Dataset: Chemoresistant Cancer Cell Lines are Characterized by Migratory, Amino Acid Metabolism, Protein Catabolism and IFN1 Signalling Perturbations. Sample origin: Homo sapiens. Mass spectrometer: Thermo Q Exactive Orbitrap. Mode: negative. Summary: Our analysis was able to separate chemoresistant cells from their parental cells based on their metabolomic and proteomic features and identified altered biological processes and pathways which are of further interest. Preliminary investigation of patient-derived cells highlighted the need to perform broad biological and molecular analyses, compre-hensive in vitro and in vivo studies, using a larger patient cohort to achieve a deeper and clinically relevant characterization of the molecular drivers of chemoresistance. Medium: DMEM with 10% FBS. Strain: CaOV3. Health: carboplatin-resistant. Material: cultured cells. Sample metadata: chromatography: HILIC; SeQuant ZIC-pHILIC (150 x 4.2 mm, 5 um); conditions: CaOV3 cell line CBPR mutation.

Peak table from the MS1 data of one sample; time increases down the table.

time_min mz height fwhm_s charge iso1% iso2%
0.30 89.024 5.0e6 6 - - -
0.31 105.936 2.9e6 7 - - -
0.80 96.935 3.0e6 35 - - -
0.90 89.024 5.0e6 15 - - -
1.24 96.935 2.8e6 25 - - -
1.59 105.936 3.2e6 25 - - -
1.86 100.985 8.2e5 86 - - -
1.87 105.936 3.3e6 13 - - -
1.95 98.967 1.0e6 20 - - -
2.05 89.024 4.6e6 6 - - -
2.22 89.024 4.4e6 6 - - -
2.31 96.935 2.4e6 4 - - -
2.72 105.936 3.2e6 5 - - -
2.75 312.696 6.5e5 42 - - -
2.84 96.935 2.9e6 46 - - -
2.87 89.025 4.4e6 5 - - -
2.95 105.936 3.4e6 74 - - -
2.98 332.173 6.9e5 11 - - -
2.98 822.533 6.2e5 8 - - -
2.99 287.143 1.9e6 9 2 32 -
2.99 793.501 1.0e6 8 1 57 -
2.99 587.201 1.0e6 14 - - -
2.99 743.486 9.5e5 7 1 43 -
2.99 843.515 9.5e5 6 1 50 -
2.99 767.484 6.7e5 7 - - -
3.01 819.516 2.7e6 8 1 57 -
3.01 771.516 2.5e6 8 1 47 -
3.01 795.516 2.0e6 10 1 66 -
3.01 797.531 1.9e6 9 1 56 -
3.01 747.517 1.6e6 9 - - -
3.01 799.547 1.4e6 8 1 46 -
3.01 817.501 1.3e6 7 1 52 -
3.01 769.501 1.1e6 7 1 53 -
3.01 585.203 9.2e5 12 - - -
3.01 841.501 7.7e5 7 1 59 -
3.01 652.493 6.5e5 48 - - -
3.01 823.547 6.5e5 8 - - -
3.01 865.500 6.0e5 8 - - -
3.02 773.532 2.6e6 10 1 51 22
3.02 745.501 1.9e6 8 - - -
3.02 821.529 1.5e6 7 - - -
3.02 571.180 1.1e6 11 1 32 87
3.02 835.530 8.2e5 8 1 65 -
3.02 666.059 8.1e5 9 - - -
3.02 845.530 7.1e5 7 1 68 -
3.02 654.491 6.2e5 17 - - -
3.02 719.486 5.8e5 13 - - -
3.04 465.305 2.2e6 8 1 38 -
3.04 272.119 1.6e6 15 2 22 -
3.04 280.135 1.3e6 11 - - -
3.04 810.528 8.7e5 7 1 56 -
3.05 885.548 3.5e6 7 1 46 -
3.05 786.528 3.0e6 8 1 44 -
3.05 883.533 1.6e6 9 1 49 -
3.05 812.544 1.1e6 5 1 37 -
3.05 814.557 8.7e5 6 1 44 -
3.07 887.563 2.8e6 7 1 45 -
3.07 861.548 2.5e6 6 1 48 19
3.07 274.126 2.4e6 12 - - -
3.07 859.532 1.9e6 6 1 43 -
3.07 833.517 1.8e6 8 1 78 -
3.07 788.540 1.8e6 7 1 47 -
3.07 365.341 1.6e6 14 1 25 -
3.07 760.512 1.5e6 7 1 46 33
3.07 758.496 1.3e6 7 1 50 -
3.07 746.507 1.0e6 14 - - -
3.07 1175.773 9.2e5 5 1 80 30
3.07 915.596 8.2e5 6 1 57 -
3.07 784.512 7.2e5 9 - - -
3.07 392.759 6.8e5 9 - - -
3.08 655.421 6.7e5 8 - - -
3.08 449.249 6.2e5 6 - - -
3.10 536.286 1.0e6 12 - - -
3.10 266.119 1.0e6 13 - - -
3.10 337.311 8.9e5 10 - - -
3.10 390.699 6.7e5 17 - - -
3.10 396.693 6.6e5 5 - - -
3.11 274.627 1.1e6 9 - - -
3.11 310.283 6.7e5 5 - - -
3.11 294.799 6.0e5 7 - - -
3.13 392.697 1.8e6 19 - - -
3.13 285.799 1.4e6 64 - - -
3.13 394.695 1.3e6 45 - - -
3.13 283.801 1.0e6 56 - - -
3.13 287.797 7.4e5 20 - - -
3.13 763.504 6.1e5 6 - - -
3.14 535.282 3.2e6 11 - - -
3.14 283.316 1.0e6 6 - - -
3.14 205.867 7.3e5 22 - - -
3.14 281.124 6.8e5 7 - - -
3.16 374.732 8.2e5 10 - - -
3.16 483.628 7.7e5 16 - - -
3.16 777.520 6.9e5 5 - - -
3.16 866.554 5.9e5 6 - - -
3.17 309.279 2.2e6 17 - - -
3.17 741.605 1.8e6 5 1 53 -
3.17 455.318 1.6e6 7 - - -
3.17 238.108 6.5e5 15 - - -
3.19 259.111 1.9e6 15 - - -
3.19 842.553 1.2e6 9 - - -
3.19 399.310 1.0e6 8 - - -
3.19 722.511 1.0e6 7 - - -
3.19 321.242 1.0e6 6 - - -
3.21 283.238 4.2e6 21 - - -
3.21 368.288 2.8e6 15 - - -
3.21 472.092 1.3e6 8 - - -
3.21 868.569 7.3e5 8 - - -
3.22 509.288 8.5e5 7 - - -
3.22 817.540 6.0e5 6 - - -
3.24 283.231 4.9e6 30 - - -
3.24 375.311 3.9e6 20 1 36 -
3.24 283.306 2.7e6 24 - - -
3.24 764.510 2.2e6 20 - - -
3.24 305.249 2.2e6 13 - - -
3.24 355.284 1.0e6 10 - - -
3.25 793.542 2.3e6 14 - - -
3.25 327.232 2.2e6 14 - - -
3.25 398.326 2.1e6 13 - - -
3.25 444.061 1.5e6 11 - - -
3.25 328.233 1.1e6 13 - - -
3.25 470.094 1.0e6 10 - - -
3.25 313.733 9.4e5 7 - - -
3.25 1088.842 8.6e5 9 - - -
3.25 465.289 6.1e5 7 - - -
3.27 790.523 3.0e6 17 1 53 -
3.27 640.399 1.5e6 7 - - -
3.27 307.264 1.3e6 17 - - -
3.27 419.321 9.7e5 13 - - -
3.27 145.045 9.6e5 9 - - -
3.27 339.326 8.9e5 16 - - -
3.27 221.789 7.2e5 7 - - -
3.28 403.305 3.1e6 7 - - -
3.28 846.584 3.0e6 58 - - -
3.28 359.307 2.1e6 15 - - -
3.28 303.233 1.7e6 18 - - -
3.28 312.299 1.4e6 26 - - -
3.28 258.241 1.2e6 33 - - -
3.28 221.811 1.1e6 11 - - -
3.28 697.568 1.0e6 7 - - -
3.30 658.515 2.0e6 13 - - -
3.31 283.212 2.6e6 14 - - -
3.31 255.285 2.6e6 12 - - -
3.31 286.273 1.5e6 33 - - -
3.31 343.170 1.2e6 21 - - -
3.31 639.556 1.1e6 9 - - -
3.31 794.546 9.3e5 10 - - -
3.31 532.994 8.7e5 6 - - -
3.31 297.279 8.3e5 15 - - -
3.33 659.547 4.9e6 23 1 42 -
3.33 614.543 4.5e6 13 1 30 -
3.33 418.317 3.4e6 20 - - -
3.33 251.201 2.6e6 13 - - -
3.33 337.330 2.0e6 20 - - -
3.33 722.597 1.9e6 16 - - -
3.33 630.484 1.9e6 10 - - -
3.33 375.272 1.7e6 23 - - -
3.33 239.201 1.5e6 10 - - -
3.33 337.053 1.4e6 11 - - -
3.33 442.064 1.4e6 6 - - -
3.33 842.556 9.2e5 5 - - -
3.33 157.123 8.2e5 11 - - -
3.34 844.569 2.0e6 20 - - -
3.34 283.316 1.8e6 6 - - -
3.34 371.279 1.7e6 26 - - -
3.34 763.559 1.3e6 28 - - -
3.34 766.525 1.1e6 34 - - -
3.34 407.164 7.3e5 8 - - -
3.36 820.568 3.8e6 52 - - -
3.36 283.290 3.5e6 14 - - -
3.36 557.478 1.6e6 14 - - -
3.36 847.588 1.5e6 48 - - -
3.36 313.733 1.1e6 21 - - -
3.37 390.286 3.2e6 35 - - -
3.37 299.259 2.9e6 18 - - -
3.37 248.079 2.7e6 14 - - -
3.37 816.538 1.6e6 17 - - -
3.37 267.233 1.5e6 16 - - -
3.39 255.255 3.5e6 13 - - -
3.39 694.566 2.1e6 35 - - -
3.39 761.546 1.4e6 20 - - -
3.39 740.500 1.0e6 7 - - -
3.40 255.211 4.5e6 19 - - -
3.40 792.538 4.4e6 42 - - -
3.40 213.186 4.3e6 14 - - -
3.40 223.170 3.7e6 11 - - -
3.40 407.656 1.8e6 24 - - -
3.40 845.575 1.2e6 23 - - -
3.40 611.526 1.1e6 11 - - -
3.40 409.202 7.9e5 6 - - -
3.42 574.124 1.1e6 7 - - -
3.43 269.212 3.0e6 16 - - -
3.43 239.129 2.9e6 8 - - -
3.43 485.192 1.6e6 16 - - -
3.43 529.446 1.6e6 14 - - -
3.43 301.217 1.5e6 16 - - -
3.45 271.227 3.7e6 23 - - -
3.45 221.155 1.9e6 10 - - -
3.45 295.227 1.5e6 14 - - -
3.45 449.216 1.4e6 14 - - -
3.45 299.201 1.3e6 8 - - -
